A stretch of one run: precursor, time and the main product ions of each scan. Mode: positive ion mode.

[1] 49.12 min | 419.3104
strong (>30%): 149.023 163.015
medium (5-30%): 109.931 123.117 125.000 131.872 181.026 191.790 248.947 360.963 417.318
weak (<5%): 96.885 98.022 264.323 275.093 357.354 367.956

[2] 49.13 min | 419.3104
strong (>30%): 127.061 275.080 293.124
medium (5-30%): 85.082 148.990 289.169 401.382
weak (<5%): 113.154 167.068 279.226 402.423

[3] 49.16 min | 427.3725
strong (>30%): 269.125
medium (5-30%): 111.018 128.957 287.145 315.166 409.348
weak (<5%): 185.140 410.326

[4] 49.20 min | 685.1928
strong (>30%): 428.381 429.138 430.146 549.547
medium (5-30%): 184.056 298.285 340.958 342.059 355.069 356.052 412.332 446.323 448.405 550.609 626.532 666.600 667.667
weak (<5%): 311.355 313.194 314.233 410.328 449.434 502.606 544.621 560.606 561.551 627.546 668.763

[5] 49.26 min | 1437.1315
strong (>30%): 705.661 732.631 915.674
medium (5-30%): 704.740 733.719 746.636 916.709
weak (<5%): 719.749 731.717 917.793

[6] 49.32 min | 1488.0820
strong (>30%): 706.628 782.635
medium (5-30%): 705.697 720.624 732.579 754.632 755.600 756.589 783.635 796.667 965.718 966.727 1429.168
weak (<5%): 571.497 572.603 695.562 696.553 747.688 889.738

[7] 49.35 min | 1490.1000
strong (>30%): 732.638 758.640 783.646
medium (5-30%): 706.598 707.645 708.616 746.656 757.612 772.684 782.647 784.649 915.683 941.689 967.749 1431.288
weak (<5%): 721.729 733.631 756.608 797.686 966.707

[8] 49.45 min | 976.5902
strong (>30%): 958.754
medium (5-30%): 340.292 353.187 394.232 469.180 589.670 590.286 614.757 619.766 623.515 630.770 656.749 677.535 702.391 732.627 735.822 762.794 779.709 791.764 844.536 873.863 877.829 889.389 905.009 917.728 933.682 944.690 954.708

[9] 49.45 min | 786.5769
strong (>30%): 184.072 185.076 186.077
medium (5-30%): 120.966 164.007 187.080 623.501 645.482
weak (<5%): 124.999

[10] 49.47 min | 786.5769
strong (>30%): 184.024 185.030 186.024 645.568 743.539
medium (5-30%): 186.991 663.607 727.576
weak (<5%): 478.439

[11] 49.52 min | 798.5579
strong (>30%): 183.991 780.608
medium (5-30%): 414.284 478.407 613.643 615.547 738.620 739.647
weak (<5%): 385.320 496.403 781.657

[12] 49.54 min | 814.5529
strong (>30%): 629.619
medium (5-30%): 184.014 770.552 796.620
weak (<5%): 628.685 672.563 673.558

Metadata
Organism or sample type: Mus musculus
Instrument: LTQ Orbitrap Velos Pro
Preparation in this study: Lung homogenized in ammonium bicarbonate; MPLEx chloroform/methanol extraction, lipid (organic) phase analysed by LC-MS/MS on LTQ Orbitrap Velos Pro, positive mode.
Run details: material: lung; time: 7 days; treatment: mock inoculation (PBS); method: lipidomics LC-MS/MS positive mode, LTQ Orbitrap Velos Pro
Dataset: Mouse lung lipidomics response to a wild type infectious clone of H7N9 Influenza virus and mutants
